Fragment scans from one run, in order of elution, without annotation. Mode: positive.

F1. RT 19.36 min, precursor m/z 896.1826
880.0042  4; 878.9966  100; 877.5277  6; 863.1742  5; 861.1146  15; 847.1663  10; 789.1084  43; 788.2746  10; 773.0859  27; 772.3718  6

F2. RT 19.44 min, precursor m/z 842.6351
784.6201  100; 783.5679  46; 782.5897  10; 659.5184  2; 550.3035  5; 184.0132  11

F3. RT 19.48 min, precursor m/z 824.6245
656.8186  4; 610.7526  3; 319.3935  4; 260.0183  4; 243.8904  3; 198.0887  12; 186.0767  5; 185.0768  16; 184.0731  100; 177.1311  3

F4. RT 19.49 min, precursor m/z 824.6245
807.7484  5; 806.7056  6; 794.0365  4; 766.6217  100; 765.5456  74; 764.5013  14; 641.5685  5; 544.4744  6; 185.1598  4; 184.1086  23

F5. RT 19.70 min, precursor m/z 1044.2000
1028.0221  12; 1026.8425  14; 1010.1008  76; 994.1687  100; 938.2252  26; 920.2391  11; 906.3827  16; 905.4798  21; 831.9139  11; 818.2348  14

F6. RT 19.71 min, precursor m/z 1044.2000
1028.1549  7; 1027.2811  8; 1025.9354  18; 1009.3385  70; 1008.7297  34; 993.0726  100; 937.2647  19; 919.1624  7; 905.1142  24; 765.7374  10

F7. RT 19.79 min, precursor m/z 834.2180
817.1293  11; 775.5969  25; 774.5997  100; 773.6970  10; 727.1385  2; 651.6069  5; 650.5822  17; 649.5297  2; 184.0824  42

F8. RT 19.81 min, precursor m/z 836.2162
819.1573  97; 803.3179  5; 801.2991  5; 787.2043  6; 776.5712  11; 729.0723  10; 713.2073  10; 548.6035  5; 185.0401  8; 184.0443  100

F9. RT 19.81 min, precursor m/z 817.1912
799.0306  4; 785.0699  4; 758.4783  42; 757.4982  100; 727.0854  6; 711.0201  13; 696.9951  3; 633.4970  3; 622.9595  3

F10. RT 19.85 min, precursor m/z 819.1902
801.2980  11; 787.2361  13; 760.5812  19; 759.5830  100; 758.6157  11; 729.1919  11; 713.1665  30; 699.1367  8; 625.0586  6; 184.0526  21

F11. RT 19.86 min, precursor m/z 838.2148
821.0659  76; 805.0444  7; 789.2025  15; 778.9136  5; 778.0583  5; 731.0949  8; 715.1478  8; 654.6581  6; 185.0208  15; 184.0289  100

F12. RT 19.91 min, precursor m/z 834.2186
774.5115  16; 651.5255  7; 650.5194  72; 649.5146  8; 628.5377  21; 627.5333  3; 184.0732  100; 147.9851  3; 146.9816  48; 124.9993  3

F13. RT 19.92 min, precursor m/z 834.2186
775.4893  25; 774.5209  100; 773.5887  9; 651.5285  3; 650.5128  14; 184.0343  21

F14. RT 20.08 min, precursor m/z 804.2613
755.2363  100; 754.5952  17; 533.0827  3; 311.0937  3; 237.1134  22

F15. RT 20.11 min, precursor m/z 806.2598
313.0950  2; 311.0978  6; 239.0757  28; 238.0798  26; 237.0791  100; 223.0633  2; 207.0690  2; 184.0728  3; 163.0602  3

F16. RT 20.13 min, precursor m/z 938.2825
359.0283  28; 355.0700  100; 341.0175  52; 299.0617  16; 285.0091  25; 281.0510  36; 266.9989  34; 237.0793  67; 221.0837  11; 149.0448  12

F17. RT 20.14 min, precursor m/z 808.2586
313.0937  7; 312.1023  3; 311.0972  5; 241.0720  5; 240.0768  17; 239.0756  74; 238.0796  48; 237.0790  100; 184.0730  37; 163.0595  4

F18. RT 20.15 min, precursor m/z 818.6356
760.6074  100; 759.6155  19; 758.5164  6; 730.0131  2; 184.0382  12

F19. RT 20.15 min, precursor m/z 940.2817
359.0286  27; 357.0666  47; 356.0697  45; 355.0698  100; 342.0174  27; 341.0171  63; 285.0095  36; 281.0509  44; 266.9991  35; 237.0791  88

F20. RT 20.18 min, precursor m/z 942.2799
907.3455  28; 893.1787  100; 433.0715  17; 432.0945  24; 431.0688  52; 430.0764  29; 429.0891  24; 357.0427  30; 356.0695  16; 355.0608  19

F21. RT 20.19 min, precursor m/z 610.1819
415.0372  11; 400.9853  17; 356.0707  10; 355.0704  100; 299.0622  10; 285.0099  17; 281.0515  25; 266.9994  17; 221.0847  35; 149.0451  13

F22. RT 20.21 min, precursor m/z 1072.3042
1038.2383  100; 1037.2238  20; 1022.3679  8; 504.1600  11; 430.0497  9; 429.1781  32; 356.0544  16; 355.0745  22; 281.1500  9; 267.0300  7

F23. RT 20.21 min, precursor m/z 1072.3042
1037.4526  100; 1036.6410  76; 577.2617  15; 503.1338  39; 445.0969  17; 429.1403  30; 371.2269  14; 355.0474  48; 341.0923  15; 280.9082  27

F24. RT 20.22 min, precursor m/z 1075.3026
1040.2201  100; 1039.5448  21; 1038.7056  21; 498.3975  37; 430.1122  15; 357.0750  12; 356.3229  15; 354.9882  30; 342.1277  16; 299.0553  13

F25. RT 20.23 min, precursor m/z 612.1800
402.9824  21; 357.0673  100; 356.0703  40; 355.0699  64; 283.0483  16; 281.0509  20; 266.9988  16; 223.0806  16; 221.0842  39; 149.0447  18

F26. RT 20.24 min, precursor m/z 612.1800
595.0028  5; 579.0867  9; 373.0699  6; 371.0910  3; 357.0530  100; 356.1145  40; 355.1201  57; 283.1116  4; 281.0621  4; 221.1051  4

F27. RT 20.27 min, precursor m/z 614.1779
597.1259  7; 581.1301  13; 373.1248  5; 359.0883  67; 358.0909  45; 357.0978  100; 356.1279  26; 355.1093  20; 283.0477  7; 223.1680  4

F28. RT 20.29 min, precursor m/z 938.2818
429.0883  11; 359.0288  27; 355.0701  100; 341.0173  56; 299.0620  15; 285.0089  25; 281.0507  44; 266.9993  24; 237.0793  66; 149.0448  15

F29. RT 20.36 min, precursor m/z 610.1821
415.0366  10; 400.9844  16; 355.0698  100; 299.0616  10; 285.0095  16; 281.0510  24; 266.9989  16; 221.0842  34; 149.0447  11; 147.0655  7

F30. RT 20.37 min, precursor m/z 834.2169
774.5120  18; 650.5194  100; 649.5155  14; 628.5374  14; 490.2403  2; 489.2364  2; 342.3081  4; 341.3051  4; 184.0731  3; 146.9816  43

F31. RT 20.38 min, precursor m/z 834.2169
775.5355  21; 774.6055  100; 773.8231  13; 651.6943  2; 650.5936  15; 649.6133  2

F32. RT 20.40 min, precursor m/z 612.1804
402.9820  20; 357.0671  100; 356.0700  36; 355.0697  60; 283.0481  15; 281.0507  21; 266.9985  14; 223.0807  15; 221.0841  40; 149.0447  15

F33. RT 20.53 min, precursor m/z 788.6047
186.0773  11; 185.0808  25; 184.0287  100

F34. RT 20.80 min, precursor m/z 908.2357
429.0886  12; 359.0286  20; 355.0699  100; 341.0175  44; 299.0617  18; 285.0094  25; 281.0510  40; 266.9989  24; 225.0430  10; 223.0636  18

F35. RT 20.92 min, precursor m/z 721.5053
607.3882  3; 551.3279  4; 281.3031  10; 280.2998  12; 186.0772  13; 185.0769  23; 184.0733  100; 146.9818  2; 133.0859  2

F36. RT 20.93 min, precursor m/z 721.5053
705.6007  16; 663.5034  16; 598.5914  9; 597.5817  18; 596.6213  10; 281.2701  6; 280.2678  30; 186.0473  11; 185.1012  24; 184.0858  100

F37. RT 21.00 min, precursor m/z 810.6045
792.7319  7; 791.7160  3; 751.5945  18; 750.6059  42; 749.6711  4; 627.5865  3; 626.5922  6; 185.0802  4; 184.0254  100

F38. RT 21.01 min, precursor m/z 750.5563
626.5217  3; 390.2761  6; 361.2734  11; 292.3001  3; 203.1800  3; 186.0778  7; 185.0770  22; 184.0734  100; 146.9818  8; 124.9996  4

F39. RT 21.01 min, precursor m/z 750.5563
732.5394  20; 707.5240  13; 626.5460  42; 625.5871  51; 392.2830  12; 390.2446  100; 364.2914  13; 361.2563  18; 185.0362  16; 184.0585  72

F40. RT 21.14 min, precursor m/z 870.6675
778.3705  3; 645.7523  3; 634.0945  3; 585.4323  3; 440.9889  3; 406.4209  3; 327.2645  3; 259.8644  2; 224.2055  3; 184.0734  100

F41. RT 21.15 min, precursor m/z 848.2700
519.1238  28; 503.0580  11; 445.0788  90; 429.0417  43; 371.0590  100; 355.0172  73; 341.0231  25; 281.0100  22; 266.9981  19; 184.0589  20

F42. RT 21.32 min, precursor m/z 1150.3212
1115.3201  61; 1114.6672  100; 1113.3014  12; 505.1169  13; 430.0086  19; 429.1215  15; 356.9866  20; 356.1285  13; 355.1057  18; 343.1077  12

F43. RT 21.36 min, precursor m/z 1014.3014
359.0281  31; 357.0674  52; 356.0702  46; 355.0699  100; 341.0173  73; 285.0095  44; 281.0509  66; 266.9988  47; 237.0792  97; 149.0447  30

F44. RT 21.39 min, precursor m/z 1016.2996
981.4247  35; 967.3170  100; 966.5242  68; 506.1399  31; 505.1039  52; 432.0948  30; 431.1096  63; 430.0670  38; 429.0999  33; 357.0344  29

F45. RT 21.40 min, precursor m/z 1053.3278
1035.8590  13; 1016.6932  18; 965.0980  100; 964.3589  12; 891.0806  23; 834.6796  14; 816.9407  14; 743.0275  14; 469.3502  12; 424.9440  21

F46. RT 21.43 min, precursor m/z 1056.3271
1006.6011  21; 993.5202  46; 971.4338  35; 968.0842  100; 903.5172  42; 879.8976  37; 790.7652  31; 687.4860  34; 669.6731  27; 464.2693  20

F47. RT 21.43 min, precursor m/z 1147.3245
1113.2428  100; 1112.0583  14; 1099.4698  9; 1096.6401  7; 889.7948  11; 537.5453  13; 444.8704  13; 357.2499  14; 355.1795  6; 281.0276  6

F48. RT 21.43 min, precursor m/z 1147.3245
1112.2341  100; 1111.1818  21; 503.1893  26; 430.2246  14; 429.2203  30; 415.1757  9; 356.1505  22; 355.1932  35; 341.0835  10; 282.0759  14

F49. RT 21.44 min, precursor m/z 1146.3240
1111.2866  100; 1110.1908  19; 1108.5504  11; 1058.3065  8; 1057.0448  13; 577.0432  9; 503.1411  16; 429.1610  48; 371.1080  11; 355.1016  27

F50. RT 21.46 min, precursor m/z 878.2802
829.3242  100; 828.6465  19; 607.1982  7; 533.1817  2; 311.1356  3; 237.1319  20

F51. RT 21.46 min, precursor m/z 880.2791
313.0948  2; 312.0982  2; 311.0979  6; 239.0758  22; 238.0798  27; 237.0791  100; 223.0636  4; 207.0686  4; 163.0603  5

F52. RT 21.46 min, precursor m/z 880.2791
831.2171  100; 830.5137  34; 829.7102  6; 609.1390  4; 311.0680  2; 239.0266  4; 238.0392  5; 237.0718  15

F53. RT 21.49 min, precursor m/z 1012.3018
359.0284  30; 355.0699  100; 341.0173  73; 299.0616  24; 285.0094  35; 281.0510  56; 266.9986  33; 237.0792  70; 221.0842  13; 149.0446  19

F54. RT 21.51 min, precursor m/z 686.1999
361.0259  43; 359.0284  39; 357.0675  48; 355.0701  42; 343.0155  100; 342.0180  52; 341.0176  90; 225.0431  28; 221.0843  58; 149.0448  40

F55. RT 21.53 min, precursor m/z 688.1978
433.0748  55; 432.0973  85; 431.1400  100; 430.1785  46; 429.1789  22; 359.1007  8; 358.0926  12; 357.0935  20; 356.1015  11; 343.0424  14

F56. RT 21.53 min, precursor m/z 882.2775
313.0956  4; 312.0998  3; 311.0970  3; 241.0713  4; 240.0766  11; 239.0756  57; 238.0796  41; 237.0791  100; 223.0645  3; 163.0600  5

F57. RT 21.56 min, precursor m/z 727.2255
710.7297  40; 709.5714  11; 691.7380  12; 684.5190  15; 683.5092  100; 418.1152  12; 390.3599  16; 366.0460  11; 364.0415  30; 341.1308  10

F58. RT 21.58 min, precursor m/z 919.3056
900.6371  4; 869.7945  3; 861.6891  56; 860.7113  100; 859.6062  14; 858.5633  11; 836.6167  3; 834.6494  30; 831.1098  10; 492.3789  16

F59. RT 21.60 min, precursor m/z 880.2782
313.0942  2; 312.0967  2; 311.0975  5; 239.0759  22; 238.0798  27; 237.0792  100; 223.0635  4; 207.0687  3; 163.0602  5

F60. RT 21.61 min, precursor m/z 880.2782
831.1970  100; 830.3596  11; 829.4508  2; 609.0908  3; 239.0395  2; 238.0479  3; 237.0603  12

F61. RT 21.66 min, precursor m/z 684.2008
429.0882  32; 400.9845  14; 359.0284  44; 355.0701  55; 341.0176  100; 281.0511  19; 225.0429  18; 221.0843  43; 207.0324  13; 149.0448  19

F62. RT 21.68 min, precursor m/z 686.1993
431.0869  34; 361.0260  39; 359.0286  38; 357.0674  50; 355.0701  46; 343.0155  91; 342.0179  55; 341.0174  100; 221.0842  56; 149.0448  35

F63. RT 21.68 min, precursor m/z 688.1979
433.0711  87; 432.0715  62; 431.0894  100; 430.0980  28; 429.0749  16; 359.0601  11; 357.0485  20; 356.0569  9; 344.0765  8; 342.9833  15

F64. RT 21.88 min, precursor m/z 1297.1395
1264.8844  14; 1263.0040  100; 1261.8212  3; 1248.9828  25; 1191.0292  2; 1175.0115  17; 1174.2211  3

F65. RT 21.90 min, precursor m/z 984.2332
357.0672  45; 356.0695  43; 355.0698  100; 343.0184  20; 341.0165  55; 299.0615  24; 285.0087  39; 281.0511  58; 266.9987  32; 149.0450  23

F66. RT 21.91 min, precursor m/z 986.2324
879.0917  100; 878.2072  21; 877.0438  8; 863.1041  21; 862.2672  4; 861.1409  27; 860.4598  8; 847.0587  27; 846.1247  4; 758.9698  5

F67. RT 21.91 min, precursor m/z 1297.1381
1263.9152  15; 1262.1060  100; 1261.3821  21; 1247.9321  30; 1206.9963  2; 1189.9957  4; 1174.0214  22; 1173.0278  3; 1160.0358  4

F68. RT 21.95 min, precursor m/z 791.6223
187.0814  3; 186.0777  23; 185.0769  32; 184.0734  100; 124.9997  4

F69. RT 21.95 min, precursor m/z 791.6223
761.9158  8; 187.1219  3; 186.0255  24; 185.0104  32; 184.0094  100

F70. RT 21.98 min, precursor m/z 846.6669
797.5590  6; 669.9517  14; 598.1008  6; 530.8516  5; 268.1652  6; 256.1915  6; 184.0734  100; 122.1016  6

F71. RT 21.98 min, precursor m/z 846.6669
837.3218  4; 816.3135  6; 788.6334  100; 787.5793  27; 759.1251  4; 758.1112  15; 757.0634  4; 684.0791  7; 623.9796  5; 184.1275  5

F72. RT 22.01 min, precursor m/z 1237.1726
1221.1803  7; 1204.9879  28; 1202.9391  74; 1189.0553  100; 1188.3781  14; 1115.0751  21; 1114.3441  6; 1100.9542  41; 1100.0240  7; 1027.0250  7

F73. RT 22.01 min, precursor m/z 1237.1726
1220.0972  7; 1204.0272  25; 1203.2704  6; 1201.9414  77; 1187.9521  100; 1114.1108  22; 1100.0513  38; 1026.0359  8; 831.8234  6; 830.9760  9

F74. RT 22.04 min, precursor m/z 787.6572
769.6288  26; 186.0792  10; 185.0316  27; 184.0373  100

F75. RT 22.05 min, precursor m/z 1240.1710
1223.0592  10; 1207.0438  29; 1206.0900  7; 1204.9674  80; 1191.0347  100; 1190.1998  12; 1117.1067  24; 1103.0009  39; 1102.0858  9; 1101.0172  6

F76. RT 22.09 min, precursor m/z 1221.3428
1186.3407  100; 1185.6881  55; 1184.8954  23; 503.1703  18; 430.0995  27; 429.1108  42; 356.1122  14; 355.0905  34; 341.2332  17; 281.2321  15

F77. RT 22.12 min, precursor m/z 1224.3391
1189.1556  100; 1187.4050  11; 831.6860  9; 831.0562  16; 818.6396  8; 817.9461  37; 431.0633  8; 429.0647  24; 358.2123  9; 357.1707  15

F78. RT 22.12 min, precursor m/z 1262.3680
1246.6798  8; 1175.0828  100; 1174.3882  19; 1101.0609  11; 1041.2489  11; 967.0240  8; 952.9046  7; 854.2483  9; 833.7812  6; 805.0263  7

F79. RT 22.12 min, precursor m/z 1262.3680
1201.5380  12; 1174.1591  100; 1173.2106  10; 1100.2300  40; 1086.3210  14; 1011.9909  11; 966.2253  14; 952.1664  16; 705.9637  10; 357.2108  11

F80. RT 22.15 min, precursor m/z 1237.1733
1221.0911  26; 1205.0323  27; 1202.9564  46; 1189.0704  100; 1188.0712  9; 1131.0232  59; 1130.0834  12; 1115.0704  52; 1114.2168  6; 1101.0433  34

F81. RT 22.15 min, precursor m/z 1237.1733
1220.1409  23; 1204.2239  15; 1202.1516  39; 1188.1910  100; 1187.4756  16; 1130.1644  69; 1129.2421  14; 1114.1460  38; 1100.1130  38; 1099.1224  10

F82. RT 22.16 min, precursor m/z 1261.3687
1173.0216  100; 1099.0015  26; 1084.9193  7; 1039.2806  10; 876.9078  13; 844.1602  12; 777.5372  7; 614.7756  4; 555.0078  6; 441.0002  5

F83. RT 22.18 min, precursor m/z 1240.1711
1223.1477  23; 1207.2257  17; 1205.0853  41; 1191.0542  100; 1133.2131  53; 1132.2352  15; 1117.2664  33; 1116.5509  9; 1103.0798  35; 1102.2139  8

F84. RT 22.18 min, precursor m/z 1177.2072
1160.9664  40; 1145.0468  41; 1129.2092  100; 1128.5988  25; 1071.1782  12; 1055.0393  37; 1041.1515  42; 1040.4681  11; 967.1513  10; 953.0276  14

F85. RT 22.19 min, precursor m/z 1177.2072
1160.0636  39; 1144.1138  34; 1128.1517  100; 1127.3186  11; 1070.1995  10; 1054.2678  21; 1053.6505  7; 1040.0745  44; 966.1304  14; 952.0656  9

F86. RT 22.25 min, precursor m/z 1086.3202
1052.4280  41; 1051.5886  28; 1038.3287  75; 1037.6714  76; 593.2296  28; 504.1937  26; 430.1086  37; 429.0365  28; 355.9440  42; 355.1054  100

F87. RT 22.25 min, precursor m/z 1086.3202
1051.1545  58; 1037.2820  100; 1036.3464  36; 503.1517  30; 428.9936  49; 371.0938  27; 355.1012  74; 341.0746  17; 285.2244  11; 281.0781  15

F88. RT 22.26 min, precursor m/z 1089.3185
1040.3573  100; 1039.2443  22; 578.1859  17; 506.2164  12; 504.1288  22; 503.3190  27; 429.1189  17; 356.1086  28; 355.1647  12; 341.9470  18

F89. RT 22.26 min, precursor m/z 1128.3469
1113.1743  51; 1041.1660  100; 1026.8381  9; 1025.0385  7; 1001.1240  10; 967.2530  12; 851.6760  4; 832.0919  3; 819.1813  17; 295.2210  5

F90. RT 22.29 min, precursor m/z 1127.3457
1039.1229  100; 1024.4178  9; 965.0809  75; 964.2240  12; 905.1786  19; 877.0411  9; 873.7375  10; 842.4852  10; 830.9866  8; 789.1252  9

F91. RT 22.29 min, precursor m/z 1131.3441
1115.2139  98; 1043.1412  100; 1027.0946  25; 969.1231  29; 954.3538  18; 846.9382  19; 807.3963  15; 729.1024  19; 686.9467  18; 550.4755  16

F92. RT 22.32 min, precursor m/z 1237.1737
1221.1097  65; 1220.4657  14; 1204.9551  50; 1203.1610  52; 1189.1245  100; 1188.5145  25; 1131.1589  14; 1115.0016  45; 1101.0155  65; 1027.0802  13

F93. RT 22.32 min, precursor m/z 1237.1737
1220.1476  70; 1204.1385  41; 1202.1283  50; 1188.1766  100; 1187.3472  15; 1130.3556  10; 1114.1064  39; 1100.1040  54; 1099.1744  14; 1026.0447  14

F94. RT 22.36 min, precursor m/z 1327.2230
1293.0259  47; 1277.2148  100; 1276.5221  21; 1221.1929  15; 1205.0494  19; 1203.3047  18; 1189.0967  54; 1175.1575  22; 1115.1962  31; 1101.1277  27

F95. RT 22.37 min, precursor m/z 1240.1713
1222.9905  51; 1206.9183  50; 1205.0430  38; 1190.9861  100; 1132.8876  12; 1117.1116  27; 1116.2284  5; 1103.1245  35; 1102.2416  8; 1029.0300  10

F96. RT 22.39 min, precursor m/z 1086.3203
1071.8025  2; 1070.1683  77; 1068.8929  3; 1054.1173  100; 1038.0415  3; 966.0763  14; 800.3345  2; 355.1104  4

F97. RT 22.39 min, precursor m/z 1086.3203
1069.2886  78; 1068.6550  21; 1053.7479  3; 1053.0677  100; 1051.3396  3; 1037.4098  4; 997.9759  4; 965.1055  15; 355.2974  4; 281.2880  2

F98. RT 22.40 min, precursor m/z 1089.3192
1074.4233  4; 1072.5612  7; 1071.9205  100; 1069.6837  5; 1056.1183  75; 1055.4609  12; 1054.5243  13; 967.9496  20; 967.0078  5; 432.1031  4

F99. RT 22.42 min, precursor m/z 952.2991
903.2345  100; 902.5924  20; 681.1870  7; 607.1286  4; 311.0627  3; 237.0856  16

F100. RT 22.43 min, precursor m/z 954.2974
312.0990  2; 311.0983  6; 239.0760  19; 238.0800  25; 237.0794  100; 223.0638  5; 207.0687  5; 163.0605  5

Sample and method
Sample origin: Homo sapiens
Method: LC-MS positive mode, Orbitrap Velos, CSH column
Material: plasma
Extract: modified Folch chloroform/methanol
Study: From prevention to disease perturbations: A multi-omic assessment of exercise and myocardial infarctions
